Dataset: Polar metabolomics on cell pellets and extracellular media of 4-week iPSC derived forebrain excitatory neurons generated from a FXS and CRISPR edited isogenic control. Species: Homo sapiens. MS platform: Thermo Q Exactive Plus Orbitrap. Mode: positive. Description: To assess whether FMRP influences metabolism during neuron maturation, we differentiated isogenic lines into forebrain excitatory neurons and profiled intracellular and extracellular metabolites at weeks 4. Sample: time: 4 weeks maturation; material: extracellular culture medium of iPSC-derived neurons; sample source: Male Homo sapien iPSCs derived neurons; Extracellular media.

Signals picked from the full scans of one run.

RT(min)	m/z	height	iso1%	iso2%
8.91	144.928	2.2e5	-	-
8.91	219.073	8.4e4	-	-
8.91	251.989	8.0e4	-	-
8.91	205.086	4.7e4	-	-
8.91	222.023	4.5e4	-	-
8.91	241.180	3.6e4	-	-
8.94	318.080	6.0e5	13	22
8.94	340.061	4.4e5	13	-
8.94	260.077	2.3e5	-	-
8.94	362.043	1.0e5	-	-
8.94	218.039	1.0e5	-	-
8.94	163.033	6.7e4	-	-
8.94	356.035	5.7e4	-	-
8.94	185.068	5.6e4	-	-
8.94	334.053	5.4e4	-	-
8.94	162.103	4.4e4	-	-
8.94	214.217	4.2e4	-	-
8.94	200.128	3.8e4	-	-
8.94	183.113	3.5e4	-	-
8.96	154.990	5.3e4	-	-
8.96	239.128	4.5e4	-	-
8.96	192.102	4.2e4	-	-
8.96	234.149	4.0e4	-	-
8.96	140.959	4.0e4	-	-
8.96	226.937	3.9e4	-	-
8.99	139.018	6.8e5	-	-
8.99	164.093	6.5e4	-	-
8.99	105.074	4.9e4	-	-
8.99	197.129	4.5e4	-	-
8.99	383.218	4.4e4	-	-
8.99	314.075	4.1e4	-	-
8.99	105.070	4.0e4	-	-
8.99	172.072	3.8e4	-	-
9.01	87.092	6.5e5	-	-
9.01	298.053	4.7e5	-	-
9.01	212.043	1.3e5	-	-
9.01	197.009	6.5e4	-	-
9.01	342.065	5.5e4	-	-
9.01	113.035	4.4e4	-	-
9.01	136.950	4.4e4	-	-
